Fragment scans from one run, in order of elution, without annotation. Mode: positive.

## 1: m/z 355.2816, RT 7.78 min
m/z 45.003; 7 | 81.070; 10 | 84.090; 9 | 91.054; 7 | 98.052; 9 | 99.061; 14 | 137.102; 7 | 148.088; 16 | 162.052; 9 | 164.922; 9 | 186.218; 7 | 189.018; 10 | 194.133; 9 | 218.948; 8 | 222.915; 8 | 230.138; 8 | 231.141; 9 | 267.165; 17 | 285.174; 8 | 286.169; 14 | 297.192; 7 | 303.185; 25 | 304.179; 13 | 321.216; 8 | 324.345; 11 | 339.270; 9 | 353.181; 8 | 355.281; 100.

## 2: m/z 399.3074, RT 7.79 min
m/z 79.068; 9 | 95.083; 9 | 133.100; 6 | 155.066; 7 | 186.849; 9 | 191.147; 6 | 198.943; 7 | 216.145; 7 | 225.044; 7 | 241.189; 8 | 248.784; 10 | 251.166; 7 | 267.182; 7 | 287.168; 8 | 296.066; 9 | 296.291; 22 | 311.292; 7 | 312.041; 7 | 322.247; 7 | 322.354; 7 | 323.164; 8 | 327.935; 7 | 330.156; 8 | 355.224; 7 | 357.205; 10 | 379.312; 7 | 397.319; 12 | 399.309; 100.

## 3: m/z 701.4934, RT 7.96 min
m/z 90.983; 11 | 113.978; 10 | 158.964; 10 | 159.002; 10 | 166.090; 14 | 179.107; 11 | 193.109; 17 | 249.995; 10 | 299.207; 10 | 316.987; 11 | 327.228; 100 | 328.229; 21 | 337.183; 12 | 344.239; 11 | 351.244; 13 | 360.051; 12 | 369.232; 11 | 371.161; 15 | 371.218; 11 | 373.232; 73 | 373.397; 11 | 374.240; 18 | 378.876; 12 | 381.224; 14 | 389.194; 11 | 431.194; 14 | 478.832; 10 | 644.011; 10.

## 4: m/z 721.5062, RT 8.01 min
m/z 102.069; 14 | 129.101; 13 | 133.135; 14 | 164.933; 14 | 177.094; 12 | 221.018; 15 | 254.825; 13 | 278.905; 12 | 287.209; 15 | 325.212; 15 | 327.227; 13 | 348.872; 11 | 372.219; 11 | 373.233; 21 | 393.279; 11 | 412.932; 11 | 425.164; 11 | 463.287; 13 | 465.125; 15 | 494.881; 11 | 571.897; 14 | 648.134; 12 | 657.730; 11 | 663.406; 13 | 665.451; 13 | 670.970; 17 | 719.846; 11 | 721.504; 100.

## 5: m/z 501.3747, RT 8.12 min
m/z 107.966; 5 | 110.973; 5 | 128.981; 6 | 136.063; 7 | 154.962; 6 | 158.968; 6 | 164.927; 6 | 166.906; 5 | 174.088; 5 | 182.961; 5 | 193.037; 6 | 196.076; 5 | 215.853; 5 | 229.052; 5 | 313.193; 6 | 327.223; 13 | 332.878; 5 | 334.105; 6 | 373.224; 6 | 402.791; 5 | 433.849; 6 | 454.235; 5 | 455.982; 5 | 460.177; 6 | 493.957; 5 | 499.326; 6 | 499.691; 5 | 501.376; 100.

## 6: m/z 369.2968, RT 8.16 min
m/z 97.064; 5 | 107.053; 6 | 114.950; 5 | 147.014; 7 | 156.135; 5 | 162.128; 5 | 162.898; 5 | 164.120; 5 | 217.085; 6 | 222.116; 7 | 233.113; 5 | 261.114; 5 | 268.174; 7 | 268.268; 5 | 299.176; 5 | 301.208; 5 | 304.852; 5 | 311.181; 11 | 324.324; 5 | 326.224; 5 | 327.232; 13 | 328.232; 11 | 339.222; 6 | 345.238; 9 | 346.211; 6 | 351.159; 7 | 367.177; 5 | 369.295; 100.

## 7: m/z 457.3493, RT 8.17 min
m/z 153.018; 10 | 157.080; 17 | 172.116; 10 | 185.078; 11 | 200.202; 13 | 225.041; 8 | 239.088; 9 | 269.086; 14 | 283.043; 11 | 283.265; 9 | 296.196; 12 | 303.071; 9 | 307.214; 9 | 318.195; 12 | 319.256; 11 | 325.224; 9 | 325.276; 8 | 332.215; 8 | 338.297; 10 | 343.222; 18 | 353.162; 10 | 358.212; 9 | 369.271; 9 | 379.224; 11 | 408.279; 10 | 415.286; 10 | 446.821; 10 | 457.350; 100.

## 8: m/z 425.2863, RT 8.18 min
m/z 97.029; 6 | 125.034; 5 | 130.092; 6 | 149.131; 5 | 167.065; 4 | 174.997; 5 | 177.017; 4 | 177.157; 5 | 180.993; 4 | 185.008; 5 | 187.109; 5 | 201.091; 4 | 207.100; 4 | 210.100; 4 | 237.131; 4 | 240.914; 5 | 255.060; 6 | 256.974; 5 | 300.877; 5 | 315.128; 9 | 324.322; 7 | 325.332; 4 | 330.282; 5 | 340.223; 5 | 342.257; 4 | 360.851; 7 | 363.234; 4 | 425.285; 100.

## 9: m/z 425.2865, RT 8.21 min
m/z 78.983; 10 | 82.947; 10 | 105.075; 10 | 109.097; 7 | 115.956; 8 | 121.067; 10 | 129.051; 7 | 148.154; 9 | 174.146; 10 | 177.136; 8 | 183.080; 7 | 185.023; 9 | 185.043; 8 | 222.914; 8 | 290.862; 7 | 295.187; 10 | 305.057; 9 | 315.951; 8 | 324.330; 7 | 331.214; 15 | 337.201; 7 | 340.358; 7 | 344.829; 8 | 363.317; 8 | 371.157; 7 | 385.283; 8 | 422.328; 8 | 425.286; 100.

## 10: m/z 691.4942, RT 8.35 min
m/z 116.050; 7 | 129.072; 8 | 130.095; 7 | 146.095; 9 | 176.127; 7 | 183.107; 9 | 201.929; 7 | 239.054; 8 | 240.920; 15 | 244.165; 10 | 254.244; 7 | 262.942; 9 | 315.234; 8 | 318.983; 7 | 357.239; 8 | 360.843; 9 | 367.242; 10 | 429.244; 8 | 448.803; 8 | 482.772; 8 | 524.111; 8 | 563.367; 8 | 568.754; 7 | 575.158; 8 | 622.013; 9 | 689.418; 8 | 689.703; 11 | 691.497; 100.

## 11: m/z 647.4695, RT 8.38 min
m/z 137.063; 5 | 139.006; 6 | 155.009; 10 | 171.011; 6 | 172.010; 7 | 197.027; 5 | 211.087; 5 | 242.286; 6 | 255.056; 5 | 268.122; 6 | 288.086; 5 | 301.207; 5 | 304.183; 5 | 308.138; 5 | 312.157; 5 | 313.194; 5 | 315.227; 5 | 318.252; 6 | 323.215; 5 | 348.187; 6 | 365.127; 5 | 390.157; 6 | 409.260; 5 | 527.288; 5 | 583.402; 6 | 614.606; 6 | 632.571; 5 | 647.469; 100.

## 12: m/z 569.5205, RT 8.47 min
m/z 101.041; 13 | 109.024; 10 | 118.070; 9 | 136.066; 11 | 141.113; 12 | 158.989; 9 | 176.184; 12 | 200.011; 9 | 221.138; 12 | 241.128; 9 | 258.264; 9 | 297.265; 11 | 301.209; 16 | 312.323; 9 | 313.271; 10 | 315.185; 10 | 317.186; 9 | 317.244; 20 | 318.248; 9 | 327.221; 11 | 339.291; 9 | 362.920; 9 | 375.228; 10 | 438.765; 9 | 466.162; 10 | 500.261; 9 | 551.505; 18 | 569.519; 100.

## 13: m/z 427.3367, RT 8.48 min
m/z 150.069; 6 | 150.101; 6 | 175.808; 7 | 191.208; 5 | 228.141; 7 | 231.172; 5 | 255.018; 5 | 271.125; 7 | 282.184; 5 | 303.105; 6 | 313.172; 6 | 315.128; 5 | 317.219; 5 | 322.297; 6 | 324.328; 12 | 331.214; 8 | 353.133; 6 | 354.176; 5 | 371.165; 5 | 379.077; 5 | 383.171; 6 | 383.249; 5 | 387.218; 6 | 387.285; 5 | 407.344; 5 | 412.249; 6 | 424.485; 6 | 427.339; 100.

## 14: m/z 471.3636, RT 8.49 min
m/z 95.081; 7 | 132.990; 8 | 151.911; 9 | 162.070; 7 | 163.035; 8 | 171.007; 7 | 174.067; 8 | 185.000; 8 | 189.122; 10 | 201.091; 9 | 211.139; 7 | 216.096; 7 | 218.937; 8 | 240.914; 6 | 247.090; 7 | 247.131; 6 | 295.160; 9 | 299.245; 7 | 302.908; 7 | 327.115; 7 | 339.229; 7 | 343.785; 7 | 351.252; 6 | 355.186; 7 | 425.316; 8 | 433.232; 7 | 469.382; 10 | 471.366; 100.

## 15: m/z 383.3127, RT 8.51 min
m/z 83.088; 13 | 95.090; 11 | 97.064; 13 | 97.101; 13 | 100.074; 27 | 109.103; 11 | 112.088; 14 | 125.101; 12 | 126.097; 11 | 128.107; 22 | 149.128; 10 | 151.150; 10 | 152.046; 10 | 152.159; 11 | 156.135; 11 | 167.142; 10 | 170.153; 11 | 194.061; 11 | 195.177; 12 | 214.259; 11 | 240.193; 11 | 286.021; 10 | 303.313; 11 | 321.319; 12 | 331.209; 14 | 338.343; 27 | 381.335; 11 | 383.313; 100.

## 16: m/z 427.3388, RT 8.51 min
m/z 138.905; 6 | 147.051; 7 | 162.059; 7 | 178.119; 6 | 180.077; 6 | 184.889; 7 | 203.123; 5 | 206.020; 5 | 206.888; 5 | 213.090; 6 | 215.007; 6 | 232.971; 5 | 260.110; 5 | 280.111; 7 | 281.123; 5 | 302.175; 7 | 304.221; 6 | 309.004; 5 | 312.157; 6 | 324.320; 15 | 325.176; 6 | 325.201; 5 | 325.331; 6 | 331.107; 6 | 331.215; 5 | 360.243; 7 | 425.357; 6 | 427.341; 100.

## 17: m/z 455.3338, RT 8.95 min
m/z 95.083; 12 | 126.982; 9 | 170.018; 10 | 184.889; 10 | 185.904; 11 | 190.022; 10 | 193.084; 10 | 198.993; 9 | 231.096; 9 | 233.092; 9 | 285.842; 9 | 319.110; 11 | 322.221; 11 | 323.254; 9 | 327.229; 10 | 333.175; 9 | 339.219; 9 | 343.221; 20 | 344.128; 9 | 355.254; 10 | 368.206; 10 | 386.353; 9 | 401.240; 9 | 409.232; 10 | 415.177; 13 | 425.164; 9 | 435.290; 12 | 455.334; 100.

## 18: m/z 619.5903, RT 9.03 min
m/z 247.943; 5 | 269.006; 5 | 269.957; 9 | 287.965; 8 | 289.967; 13 | 290.950; 5 | 292.945; 6 | 311.976; 7 | 329.984; 11 | 331.980; 15 | 351.988; 18 | 353.979; 7 | 371.997; 10 | 373.988; 10 | 394.001; 23 | 395.999; 12 | 412.015; 11 | 414.006; 21 | 416.006; 12 | 416.985; 6 | 456.022; 29 | 476.027; 31 | 478.025; 50 | 540.046; 100 | 541.045; 10 | 558.057; 38 | 617.559; 6 | 619.588; 35.

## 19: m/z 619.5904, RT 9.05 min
m/z 126.000; 9 | 167.032; 6 | 168.011; 6 | 212.927; 6 | 268.943; 6 | 269.954; 8 | 287.970; 9 | 289.967; 10 | 290.954; 7 | 292.947; 8 | 327.254; 6 | 331.978; 15 | 332.961; 6 | 351.984; 9 | 352.965; 7 | 353.982; 7 | 394.003; 28 | 395.993; 7 | 414.007; 17 | 416.005; 21 | 456.019; 19 | 458.016; 7 | 476.030; 25 | 478.026; 40 | 540.046; 100 | 541.051; 7 | 558.057; 32 | 619.586; 13.

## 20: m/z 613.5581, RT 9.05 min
m/z 109.090; 6 | 163.172; 7 | 197.125; 6 | 205.169; 6 | 228.032; 7 | 262.904; 6 | 280.262; 5 | 283.285; 10 | 285.300; 6 | 312.331; 6 | 328.925; 8 | 329.267; 100 | 329.310; 7 | 330.269; 36 | 331.269; 8 | 346.810; 8 | 357.096; 6 | 370.419; 5 | 372.208; 6 | 382.173; 5 | 387.305; 6 | 444.983; 6 | 565.544; 5 | 569.423; 6 | 573.405; 6 | 610.234; 6 | 610.639; 7 | 613.563; 6.

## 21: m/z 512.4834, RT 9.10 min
m/z 90.051; 6 | 101.065; 5 | 102.087; 6 | 104.071; 6 | 111.000; 8 | 145.096; 6 | 164.912; 6 | 203.129; 6 | 216.110; 5 | 241.905; 5 | 247.240; 6 | 254.091; 7 | 256.252; 79 | 257.256; 25 | 274.262; 18 | 283.251; 100 | 284.257; 26 | 284.348; 6 | 300.134; 5 | 301.987; 6 | 311.281; 8 | 311.983; 6 | 325.199; 6 | 327.209; 6 | 421.107; 6 | 505.205; 7 | 510.828; 6 | 512.482; 57.

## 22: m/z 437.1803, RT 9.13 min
m/z 137.084; 14 | 157.083; 12 | 158.962; 9 | 162.904; 10 | 169.045; 12 | 184.903; 11 | 193.005; 9 | 196.974; 9 | 211.980; 9 | 213.233; 9 | 219.060; 9 | 240.084; 10 | 242.276; 8 | 269.039; 9 | 271.170; 13 | 277.246; 9 | 280.183; 15 | 281.072; 8 | 285.217; 9 | 287.059; 9 | 301.131; 9 | 324.135; 11 | 335.409; 12 | 393.191; 10 | 419.271; 9 | 434.234; 9 | 435.308; 21 | 437.182; 100.

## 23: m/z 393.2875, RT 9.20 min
m/z 85.026; 10 | 97.099; 10 | 137.003; 11 | 147.114; 12 | 149.018; 48 | 164.076; 11 | 172.122; 8 | 183.172; 9 | 184.886; 9 | 188.113; 10 | 190.895; 9 | 203.135; 9 | 215.008; 10 | 221.037; 8 | 224.869; 10 | 225.080; 8 | 230.110; 8 | 275.126; 10 | 277.095; 11 | 281.174; 19 | 329.163; 9 | 345.290; 9 | 347.302; 9 | 349.229; 9 | 380.335; 8 | 391.071; 8 | 391.280; 9 | 393.287; 100.

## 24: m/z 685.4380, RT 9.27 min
m/z 102.066; 12 | 108.087; 22 | 117.089; 15 | 124.084; 14 | 131.089; 12 | 146.094; 14 | 155.104; 16 | 158.092; 13 | 175.117; 21 | 186.132; 13 | 187.122; 13 | 196.028; 13 | 313.705; 13 | 327.229; 16 | 373.243; 13 | 386.196; 14 | 410.705; 15 | 438.283; 21 | 447.281; 14 | 450.299; 16 | 470.305; 13 | 487.328; 19 | 496.335; 17 | 525.863; 14 | 609.374; 16 | 612.927; 14 | 642.076; 17 | 685.441; 100.

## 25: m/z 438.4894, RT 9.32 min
m/z 123.110; 5 | 141.088; 5 | 157.988; 5 | 158.957; 5 | 202.002; 5 | 214.252; 5 | 232.921; 5 | 235.992; 5 | 242.274; 5 | 243.277; 5 | 246.845; 5 | 266.092; 5 | 270.302; 5 | 271.306; 5 | 276.035; 5 | 296.207; 5 | 299.180; 5 | 335.320; 5 | 337.212; 5 | 346.204; 6 | 350.169; 6 | 373.266; 5 | 381.177; 5 | 399.140; 5 | 414.027; 6 | 421.192; 6 | 436.343; 5 | 438.489; 100.

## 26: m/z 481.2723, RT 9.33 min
m/z 133.084; 5 | 162.903; 5 | 170.066; 6 | 177.159; 4 | 180.998; 6 | 184.882; 10 | 240.844; 4 | 243.843; 5 | 247.007; 4 | 251.003; 5 | 255.222; 5 | 269.123; 4 | 283.098; 5 | 293.125; 5 | 301.130; 4 | 302.809; 4 | 325.212; 5 | 337.194; 5 | 343.212; 6 | 345.228; 4 | 348.167; 4 | 357.228; 4 | 365.146; 5 | 373.244; 5 | 442.223; 5 | 478.448; 5 | 479.170; 5 | 481.272; 100.

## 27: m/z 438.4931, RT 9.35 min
m/z 140.069; 8 | 155.985; 7 | 184.884; 7 | 193.188; 7 | 196.020; 7 | 199.057; 7 | 203.065; 9 | 207.210; 8 | 209.075; 6 | 212.979; 8 | 213.014; 9 | 225.212; 6 | 227.171; 8 | 242.279; 7 | 242.841; 7 | 270.311; 14 | 271.198; 7 | 299.194; 7 | 302.128; 7 | 303.106; 7 | 313.004; 8 | 322.301; 10 | 324.220; 6 | 325.198; 6 | 327.216; 10 | 345.244; 7 | 394.184; 6 | 438.495; 100.

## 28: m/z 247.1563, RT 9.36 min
m/z 81.068; 12 | 83.058; 13 | 105.060; 6 | 107.054; 11 | 124.081; 100 | 125.084; 10 | 142.056; 6 | 146.067; 8 | 148.079; 34 | 149.025; 9 | 149.080; 8 | 157.081; 4 | 159.108; 5 | 165.106; 12 | 175.102; 8 | 188.049; 8 | 217.873; 7 | 226.938; 6 | 235.068; 6 | 241.102; 5.

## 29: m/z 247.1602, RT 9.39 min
m/z 69.940; 6 | 80.946; 10 | 97.009; 9 | 106.034; 6 | 107.057; 15 | 108.060; 7 | 108.122; 6 | 123.973; 9 | 124.083; 100 | 125.083; 7 | 136.086; 7 | 137.087; 7 | 148.082; 27 | 148.104; 7 | 149.073; 14 | 149.090; 7 | 150.102; 7 | 152.044; 7 | 161.070; 7 | 165.112; 17 | 166.114; 7 | 187.137; 8 | 189.109; 5.

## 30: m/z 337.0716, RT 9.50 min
m/z 93.065; 73 | 106.062; 68 | 109.083; 71 | 112.066; 75 | 128.100; 73 | 135.102; 91 | 137.118; 77 | 139.097; 77 | 148.100; 86 | 149.011; 64 | 149.057; 60 | 163.135; 71 | 177.078; 64 | 184.871; 100 | 185.874; 77 | 207.196; 86 | 214.085; 79 | 220.199; 79 | 243.073; 63 | 256.240; 79 | 280.233; 66 | 289.157; 63 | 292.136; 60 | 301.051; 64 | 303.272; 65 | 309.287; 71 | 314.176; 70 | 320.227; 82.

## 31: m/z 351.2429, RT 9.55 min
m/z 91.061; 12 | 95.084; 20 | 102.089; 11 | 107.075; 8 | 112.050; 10 | 114.086; 10 | 116.138; 12 | 126.117; 9 | 129.956; 13 | 142.940; 9 | 143.140; 11 | 162.900; 10 | 176.102; 12 | 179.101; 10 | 184.891; 8 | 185.132; 10 | 195.108; 11 | 196.006; 9 | 200.200; 9 | 230.131; 19 | 254.135; 9 | 282.136; 11 | 284.230; 10 | 284.290; 100 | 295.165; 10 | 313.209; 10 | 349.175; 15 | 349.419; 8.

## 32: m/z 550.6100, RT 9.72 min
m/z 116.087; 8 | 127.070; 7 | 137.091; 10 | 145.099; 10 | 151.008; 10 | 192.016; 10 | 196.014; 7 | 213.037; 8 | 227.045; 8 | 228.091; 8 | 244.927; 8 | 254.245; 9 | 269.139; 9 | 271.119; 8 | 273.080; 9 | 284.802; 8 | 293.200; 8 | 298.331; 19 | 298.359; 9 | 312.111; 9 | 329.236; 7 | 339.156; 8 | 343.211; 10 | 363.170; 9 | 369.194; 8 | 513.368; 10 | 548.519; 10 | 550.608; 100.

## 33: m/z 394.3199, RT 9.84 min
m/z 106.057; 1 | 134.087; 19 | 135.091; 3 | 313.178; 1 | 322.231; 3 | 323.239; 4 | 324.243; 1 | 336.241; 1 | 379.290; 1 | 394.320; 100.

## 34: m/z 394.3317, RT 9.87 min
m/z 134.091; 22 | 135.095; 2 | 322.241; 2 | 323.248; 4 | 324.250; 1 | 394.331; 100.

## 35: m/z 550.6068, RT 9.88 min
m/z 124.940; 11 | 136.060; 10 | 162.900; 9 | 165.122; 9 | 181.077; 8 | 184.015; 8 | 213.027; 9 | 217.076; 8 | 240.888; 10 | 243.187; 8 | 265.131; 9 | 282.818; 8 | 285.946; 9 | 299.949; 9 | 321.225; 9 | 323.032; 8 | 341.248; 9 | 409.132; 8 | 409.795; 9 | 417.209; 9 | 417.351; 10 | 468.392; 10 | 505.170; 9 | 510.307; 9 | 532.952; 11 | 548.646; 9 | 548.879; 10 | 550.608; 100.

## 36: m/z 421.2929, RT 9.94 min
m/z 80.943; 4 | 111.082; 5 | 127.110; 6 | 171.052; 5 | 184.879; 5 | 203.061; 4 | 212.030; 5 | 221.122; 5 | 237.789; 4 | 246.993; 5 | 254.089; 4 | 297.013; 4 | 301.159; 5 | 309.175; 11 | 310.174; 11 | 315.127; 5 | 321.129; 4 | 331.214; 6 | 341.226; 4 | 350.729; 4 | 354.319; 5 | 363.198; 4 | 365.232; 35 | 366.240; 19 | 375.176; 6 | 406.254; 4 | 419.248; 5 | 421.293; 100.

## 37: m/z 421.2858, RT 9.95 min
m/z 107.077; 6 | 108.063; 8 | 124.080; 6 | 147.074; 6 | 175.098; 6 | 193.082; 6 | 205.182; 6 | 215.135; 6 | 217.035; 6 | 223.837; 6 | 227.055; 8 | 228.994; 7 | 245.212; 6 | 251.162; 7 | 254.966; 6 | 288.127; 6 | 300.120; 6 | 309.171; 19 | 310.176; 6 | 365.228; 41 | 366.234; 14 | 367.260; 7 | 372.130; 6 | 377.236; 9 | 403.244; 6 | 415.794; 6 | 419.336; 7 | 421.287; 100.

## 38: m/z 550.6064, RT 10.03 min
m/z 107.082; 12 | 135.075; 9 | 136.057; 11 | 138.898; 9 | 178.865; 12 | 201.008; 13 | 240.098; 10 | 255.117; 11 | 273.155; 9 | 281.024; 12 | 299.345; 9 | 335.913; 11 | 343.202; 10 | 350.183; 11 | 381.176; 11 | 385.005; 10 | 385.138; 10 | 415.191; 10 | 417.195; 11 | 419.276; 12 | 438.817; 10 | 455.309; 10 | 484.391; 10 | 509.246; 9 | 518.339; 10 | 530.466; 9 | 548.402; 10 | 550.611; 100.

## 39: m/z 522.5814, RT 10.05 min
m/z 79.062; 14 | 90.977; 13 | 120.980; 11 | 121.010; 11 | 123.110; 14 | 139.069; 11 | 139.085; 11 | 158.075; 14 | 168.037; 11 | 175.107; 12 | 178.987; 13 | 181.193; 11 | 193.075; 12 | 198.006; 13 | 220.066; 11 | 248.145; 13 | 270.148; 16 | 278.938; 12 | 297.182; 11 | 298.300; 14 | 298.333; 16 | 303.071; 12 | 314.239; 12 | 317.213; 11 | 355.219; 16 | 357.148; 11 | 481.259; 11 | 522.578; 100.

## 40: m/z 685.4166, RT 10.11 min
m/z 117.087; 14 | 124.078; 14 | 146.090; 13 | 157.113; 10 | 175.102; 10 | 215.139; 9 | 242.146; 9 | 255.152; 9 | 281.839; 9 | 350.207; 9 | 380.724; 9 | 390.242; 13 | 409.248; 10 | 438.285; 13 | 467.792; 9 | 468.304; 11 | 473.971; 11 | 474.287; 9 | 496.814; 9 | 505.312; 9 | 525.329; 11 | 554.361; 10 | 575.523; 12 | 577.026; 9 | 641.402; 9 | 670.446; 9 | 683.422; 13 | 685.415; 100.

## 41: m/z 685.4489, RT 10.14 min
m/z 76.003; 5 | 111.077; 5 | 115.078; 6 | 145.923; 5 | 175.134; 7 | 186.136; 10 | 244.171; 8 | 351.229; 7 | 371.246; 7 | 373.255; 6 | 389.257; 6 | 397.262; 5 | 409.270; 10 | 439.029; 6 | 447.303; 5 | 454.979; 6 | 464.561; 5 | 467.318; 7 | 526.368; 8 | 554.383; 6 | 583.390; 5 | 612.937; 5 | 641.451; 11 | 670.967; 11 | 682.461; 6 | 683.443; 9 | 683.490; 8 | 685.448; 100.

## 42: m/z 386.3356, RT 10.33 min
m/z 82.942; 13 | 90.975; 14 | 95.084; 15 | 97.008; 10 | 105.065; 10 | 107.960; 13 | 115.061; 13 | 149.136; 13 | 150.104; 11 | 158.957; 13 | 163.074; 10 | 179.179; 9 | 220.999; 12 | 243.088; 10 | 244.173; 10 | 258.199; 10 | 302.227; 11 | 315.286; 10 | 326.334; 12 | 327.139; 10 | 349.087; 10 | 360.831; 10 | 367.215; 11 | 371.336; 10 | 373.243; 12 | 383.291; 10 | 384.312; 13 | 386.338; 100.

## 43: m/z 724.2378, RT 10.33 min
m/z 117.089; 43 | 124.077; 47 | 131.087; 30 | 146.093; 31 | 379.230; 32 | 409.267; 67 | 435.279; 35 | 447.289; 42 | 458.799; 32 | 473.966; 34 | 479.303; 35 | 487.318; 34 | 525.339; 29 | 525.843; 43 | 533.329; 31 | 554.369; 34 | 583.378; 37 | 583.885; 37 | 612.399; 48 | 641.426; 43 | 669.452; 44 | 670.934; 40 | 679.446; 34 | 685.420; 39 | 699.470; 37 | 720.979; 32 | 721.269; 45 | 724.237; 100.

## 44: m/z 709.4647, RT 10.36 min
m/z 117.088; 55 | 137.118; 35 | 142.106; 32 | 186.119; 41 | 201.103; 32 | 313.697; 36 | 341.228; 30 | 351.217; 36 | 380.241; 35 | 389.241; 47 | 409.250; 38 | 438.278; 63 | 467.300; 57 | 467.805; 48 | 474.306; 37 | 496.318; 45 | 497.312; 35 | 505.322; 33 | 517.829; 34 | 525.334; 32 | 554.855; 46 | 621.397; 47 | 641.426; 36 | 641.929; 39 | 642.417; 34 | 699.452; 54 | 699.946; 34 | 709.460; 100.

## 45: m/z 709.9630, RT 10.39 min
m/z 115.070; 38 | 124.076; 80 | 157.103; 43 | 177.107; 37 | 186.118; 46 | 187.779; 50 | 255.146; 40 | 273.174; 42 | 380.234; 50 | 389.234; 41 | 396.916; 44 | 400.254; 40 | 409.750; 41 | 416.257; 51 | 429.270; 41 | 435.276; 48 | 438.271; 54 | 465.287; 42 | 466.278; 43 | 487.813; 38 | 496.314; 56 | 525.334; 60 | 525.830; 40 | 532.345; 64 | 583.381; 46 | 621.407; 48 | 641.909; 44 | 709.966; 100.

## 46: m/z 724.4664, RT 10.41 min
m/z 117.085; 44 | 133.080; 23 | 166.123; 28 | 175.126; 36 | 186.117; 31 | 197.113; 22 | 229.140; 28 | 233.163; 24 | 351.210; 24 | 377.222; 23 | 380.231; 39 | 438.276; 51 | 467.290; 34 | 493.308; 28 | 505.320; 25 | 524.307; 26 | 525.331; 26 | 525.837; 32 | 526.335; 23 | 553.338; 27 | 582.355; 30 | 583.369; 35 | 583.862; 22 | 674.757; 26 | 721.272; 47 | 721.470; 51 | 721.655; 31 | 724.465; 100.

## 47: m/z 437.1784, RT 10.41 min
m/z 107.082; 16 | 109.101; 17 | 120.960; 15 | 150.157; 18 | 152.041; 13 | 156.194; 16 | 177.951; 19 | 179.035; 13 | 189.838; 15 | 246.960; 13 | 250.031; 20 | 255.047; 15 | 265.133; 15 | 267.101; 13 | 294.205; 16 | 301.133; 17 | 302.120; 13 | 303.114; 14 | 314.243; 16 | 319.082; 16 | 327.290; 15 | 335.134; 15 | 343.213; 18 | 350.183; 17 | 372.229; 14 | 375.234; 18 | 420.243; 13 | 437.175; 100.

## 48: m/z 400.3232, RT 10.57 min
m/z 79.108; 6 | 149.046; 6 | 156.082; 8 | 179.164; 11 | 201.142; 6 | 202.104; 5 | 228.900; 6 | 255.035; 6 | 261.915; 6 | 283.241; 5 | 292.859; 6 | 309.153; 6 | 311.268; 6 | 343.192; 12 | 355.158; 9 | 355.188; 9 | 359.260; 8 | 379.274; 7 | 380.018; 6 | 380.285; 6 | 380.802; 6 | 384.291; 7 | 385.290; 6 | 385.841; 6 | 397.266; 5 | 398.270; 7 | 398.334; 5 | 400.323; 100.

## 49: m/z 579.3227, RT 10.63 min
m/z 85.099; 13 | 111.037; 16 | 121.096; 11 | 139.032; 9 | 149.980; 13 | 155.022; 13 | 169.042; 13 | 189.004; 11 | 213.011; 11 | 237.004; 9 | 243.024; 9 | 244.094; 13 | 283.100; 8 | 315.181; 9 | 327.024; 11 | 327.209; 11 | 328.220; 12 | 359.149; 9 | 393.223; 13 | 443.120; 9 | 447.734; 9 | 493.221; 12 | 534.542; 10 | 571.135; 13 | 576.390; 11 | 577.348; 15 | 577.599; 9 | 579.324; 100.

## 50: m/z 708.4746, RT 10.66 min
m/z 117.083; 70 | 168.102; 84 | 173.099; 79 | 175.125; 63 | 188.101; 63 | 233.167; 87 | 331.196; 75 | 332.873; 77 | 357.891; 63 | 389.235; 80 | 397.733; 66 | 409.251; 98 | 409.755; 87 | 415.918; 82 | 435.954; 100 | 455.440; 64 | 468.295; 80 | 483.284; 63 | 496.805; 71 | 554.365; 71 | 583.372; 93 | 612.387; 77 | 612.897; 77 | 641.399; 66 | 670.933; 82 | 672.766; 70 | 687.692; 64 | 706.845; 79.

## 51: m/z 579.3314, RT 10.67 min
m/z 88.000; 10 | 132.991; 13 | 134.998; 12 | 148.976; 12 | 155.025; 13 | 158.955; 11 | 199.165; 14 | 220.998; 10 | 223.035; 12 | 229.106; 10 | 269.069; 10 | 275.251; 10 | 327.215; 20 | 328.218; 11 | 329.231; 10 | 374.221; 12 | 437.166; 11 | 443.254; 11 | 447.289; 10 | 455.158; 13 | 501.185; 10 | 502.093; 11 | 531.404; 10 | 550.965; 10 | 558.414; 10 | 574.252; 10 | 577.390; 18 | 579.334; 100.

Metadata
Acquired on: maXis
Method: C18 reversed phase, positive mode, maXis Impact
Run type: blank
Study: Metabolome vs Metagenome Project
